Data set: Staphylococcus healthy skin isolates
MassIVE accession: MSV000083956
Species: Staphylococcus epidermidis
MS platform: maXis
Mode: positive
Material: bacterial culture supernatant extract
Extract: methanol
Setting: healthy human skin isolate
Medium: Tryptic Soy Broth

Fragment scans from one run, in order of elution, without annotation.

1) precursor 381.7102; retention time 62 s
[110.0697 0.156, 129.1008 0.416, 136.0753 1.000, 147.0433 0.142, 156.0756 0.129, 181.0963 0.298, 215.1367 0.533, 239.1138 0.134, 239.1514 0.348, 240.1328 0.392, 257.1560 0.156, 292.1286 0.447, 380.1913 0.326, 381.7059 0.463]

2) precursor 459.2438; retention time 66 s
[187.1454 0.051, 188.0738 0.090, 215.1392 0.070, 227.1003 0.061, 229.1184 0.058, 229.1532 0.115, 230.1118 0.271, 231.1143 0.062, 231.1681 0.053, 234.1143 0.048, 244.1257 0.158, 245.1121 1.000, 246.1157 0.132, 459.2491 0.177]

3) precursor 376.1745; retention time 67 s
[86.0936 0.165, 132.1008 0.710, 188.0709 0.449, 189.0776 0.210, 199.0736 0.162, 205.0959 0.521, 217.0792 0.189, 229.1524 0.236, 233.1272 0.384, 245.0746 0.315, 261.1221 0.333, 312.1899 0.207, 358.1640 0.503, 376.1779 1.000]

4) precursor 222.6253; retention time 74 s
[75.0350 0.211, 84.0446 0.270, 115.0885 0.500, 130.0476 1.000, 157.1098 0.266, 168.0825 0.191, 173.1263 0.858, 174.0933 0.214, 183.1042 0.207, 194.0428 0.191, 194.1135 0.178, 201.1152 0.391, 216.1379 0.191, 218.9542 0.188]

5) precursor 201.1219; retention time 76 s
[86.0984 0.088, 156.0955 0.057, 156.1376 0.030, 157.9991 0.044, 165.1197 0.039, 173.0631 0.050, 173.1296 0.280, 174.1290 0.038, 174.2219 0.017, 182.0794 0.075, 183.9885 0.065, 188.0633 0.054, 197.1298 0.049, 201.1204 1.000]

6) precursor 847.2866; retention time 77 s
[229.1581 0.148, 241.0838 0.228, 244.1296 0.191, 276.1314 0.190, 310.1046 0.247, 328.1221 0.221, 345.1593 0.231, 457.2032 0.121, 474.1840 0.435, 603.2057 0.112, 701.2101 0.189, 749.3033 0.196, 808.0108 0.206, 847.2829 1.000]

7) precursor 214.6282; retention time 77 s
[115.0837 0.409, 130.0499 1.000, 140.1421 0.233, 143.1152 0.312, 143.9611 0.228, 147.1123 0.242, 168.0975 0.460, 185.1706 0.288, 186.1717 0.242, 198.0326 0.214, 199.1805 0.246, 201.1295 0.288, 208.0999 0.274, 213.0634 0.228]

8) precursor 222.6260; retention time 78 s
[84.0435 0.321, 102.0444 0.185, 115.0908 0.306, 116.0670 0.185, 129.1026 0.355, 130.0479 0.960, 132.0819 0.201, 173.1293 1.000, 174.1240 0.207, 201.0636 0.210, 201.1182 0.281, 213.0756 0.185, 213.1513 0.216, 214.1103 0.216]

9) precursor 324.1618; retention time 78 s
[99.9342 0.150, 102.0577 0.141, 132.0962 0.154, 158.0932 0.139, 169.0980 0.182, 183.0636 0.217, 201.1518 0.158, 205.0951 0.168, 229.1553 0.377, 230.1499 0.197, 240.1011 0.174, 272.1322 1.000, 301.1555 0.244, 324.1636 0.148]

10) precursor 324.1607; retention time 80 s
[113.0353 0.126, 129.1031 0.186, 169.0797 0.108, 180.0674 0.123, 183.1517 0.209, 184.1487 0.128, 200.1461 0.264, 207.1078 0.179, 211.1496 0.147, 229.1516 0.379, 248.1415 0.111, 272.1315 1.000, 292.1532 0.130, 317.1012 0.105]

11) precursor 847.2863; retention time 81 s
[203.1048 0.065, 229.1554 0.131, 241.0793 0.072, 244.1258 0.163, 259.1015 0.103, 276.1408 0.074, 282.1095 0.073, 310.1023 0.074, 328.1266 0.141, 345.1542 0.077, 474.1855 0.239, 750.3146 0.070, 808.0037 0.099, 847.2913 1.000]

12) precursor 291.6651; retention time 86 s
[118.0849 0.438, 129.1001 1.000, 169.1347 0.247, 212.1050 0.163, 215.1390 0.926, 219.1617 0.873, 221.1710 0.196, 240.0969 0.279, 240.1324 0.655, 241.1330 0.161, 247.1522 0.380, 260.1496 0.385, 275.1499 0.228, 283.1513 0.527]

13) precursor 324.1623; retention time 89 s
[183.1189 0.064, 183.1465 0.189, 200.1525 0.117, 213.0846 0.052, 229.1541 0.452, 230.1558 0.047, 244.1668 0.065, 254.1300 0.055, 255.1025 0.077, 271.1523 0.055, 272.1335 1.000, 273.1382 0.103, 292.1565 0.054, 301.1572 0.169]

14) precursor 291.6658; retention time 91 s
[86.0978 0.544, 110.0676 0.441, 118.0864 0.811, 129.1027 0.575, 136.0803 0.662, 139.1197 0.513, 158.0579 0.534, 173.1261 0.528, 201.1059 0.508, 201.1237 0.487, 227.1064 0.549, 240.1235 0.847, 245.1480 1.000, 247.1045 0.616]

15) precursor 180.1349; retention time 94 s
[86.0941 1.000, 98.9744 0.368, 101.1041 0.342, 129.1030 0.781, 130.1049 0.526, 136.0636 0.483]

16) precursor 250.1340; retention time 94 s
[104.0586 0.127, 110.0686 0.250, 120.0796 1.000, 143.1185 0.163, 156.0781 0.301, 157.0696 0.123, 166.0640 0.123, 178.0861 0.110, 188.0621 0.116, 209.1255 0.234, 219.1432 0.278, 235.1190 0.326, 236.1236 0.127, 247.1424 0.174]

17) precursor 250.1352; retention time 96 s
[93.0579 0.121, 116.0682 0.143, 120.0813 1.000, 121.0768 0.219, 130.0482 0.143, 132.1078 0.128, 156.0784 0.558, 178.0403 0.167, 207.1237 0.155, 219.1478 0.506, 220.1387 0.138, 235.0830 0.143, 235.1168 0.625, 247.1370 0.200]

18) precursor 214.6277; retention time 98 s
[84.0435 0.149, 101.0674 0.037, 115.0844 0.230, 130.0495 1.000, 131.0462 0.037, 157.1342 0.180, 158.0399 0.043, 159.0889 0.037, 165.9966 0.031, 181.0993 0.032, 183.1522 0.040, 185.1275 0.228, 194.1167 0.039, 199.1012 0.046]

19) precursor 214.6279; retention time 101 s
[84.0436 0.142, 102.0579 0.107, 115.0846 0.109, 126.0325 0.099, 130.0487 1.000, 157.1343 0.213, 169.1204 0.076, 177.0816 0.068, 179.1320 0.092, 185.1284 0.129, 185.1732 0.076, 199.1019 0.128, 211.1214 0.137, 213.1229 0.115]

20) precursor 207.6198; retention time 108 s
[84.0433 0.480, 95.0589 0.104, 115.0873 0.396, 130.0469 1.000, 143.1172 0.229, 162.0449 0.098, 166.1116 0.084, 171.1115 0.105, 176.1020 0.105, 179.0631 0.133, 181.0933 0.123, 185.1081 0.096, 199.1080 0.099, 200.1102 0.091]

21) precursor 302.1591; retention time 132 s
[86.0935 0.202, 101.0729 0.146, 116.0679 0.156, 130.0479 0.648, 136.0749 0.202, 137.0782 0.164, 157.1324 0.579, 169.1336 0.411, 185.1281 1.000, 197.1275 0.728, 227.1003 0.257, 233.1277 0.221, 244.1282 0.806, 261.1242 0.238]

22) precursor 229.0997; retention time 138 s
[131.0521 0.074, 181.0533 0.099, 181.0941 1.000, 182.0783 0.159, 182.0997 0.140, 182.8198 0.047, 183.0943 0.243, 219.8786 0.063]

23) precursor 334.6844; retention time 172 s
[86.0958 0.069, 167.0793 0.098, 183.1485 0.102, 184.1076 0.147, 195.0777 0.067, 197.1056 0.051, 201.1217 1.000, 202.1282 0.113, 212.1041 0.367, 229.1195 0.229, 229.1543 0.629, 230.1588 0.102, 309.1472 0.092, 326.1658 0.062]

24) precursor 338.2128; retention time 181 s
[86.1000 0.054, 110.0679 0.059, 116.0700 1.000, 117.0724 0.056, 164.1187 0.040, 166.0607 0.151, 183.1443 0.040, 209.1377 0.059, 210.1413 0.058, 220.1067 0.107, 223.1489 0.034, 233.1324 0.043, 237.1329 0.424, 261.1352 0.059]

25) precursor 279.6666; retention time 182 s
[98.0612 0.138, 120.0809 1.000, 153.1431 0.142, 166.0883 0.464, 169.1279 0.229, 171.1514 0.601, 172.1590 0.250, 180.1019 0.153, 197.1237 0.216, 199.1413 0.367, 200.1457 0.136, 222.1186 0.172, 263.1378 0.165, 278.1284 0.140]

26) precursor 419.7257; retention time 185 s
[86.0906 0.054, 116.0715 0.077, 133.0546 0.063, 212.1055 0.049, 213.0845 0.055, 217.1367 0.085, 230.1122 1.000, 231.1121 0.169, 240.1643 0.058, 245.1324 0.081, 252.1329 0.064, 337.2252 0.188, 365.2166 0.104, 417.2055 0.060]

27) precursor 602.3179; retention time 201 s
[183.1481 0.238, 199.1069 0.191, 211.1423 0.178, 217.1343 0.247, 229.1547 1.000, 230.1144 0.205, 235.1450 0.181, 245.1236 0.167, 331.1633 0.334, 332.1412 0.215, 342.2363 0.645, 599.3403 0.170, 600.3403 0.363, 602.3207 0.645]

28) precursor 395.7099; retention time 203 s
[116.0708 0.368, 155.0726 0.241, 197.1277 0.293, 201.1113 0.264, 229.1550 1.000, 233.1275 0.358, 237.1366 0.609, 245.1291 0.492, 252.1463 0.466, 261.1096 0.433, 283.1381 0.270, 347.1486 0.244, 348.1478 0.349, 378.1912 0.280]

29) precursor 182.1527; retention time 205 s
[98.0958 0.188, 164.1297 0.103, 182.1508 1.000]

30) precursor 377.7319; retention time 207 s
[169.1289 0.089, 183.1509 0.143, 197.1024 0.100, 223.1456 0.111, 225.1662 0.094, 229.1533 1.000, 230.1594 0.208, 237.1623 0.081, 254.2014 0.092, 265.1636 0.097, 282.1834 0.270, 290.1357 0.184, 376.1565 0.083, 376.2274 0.096]
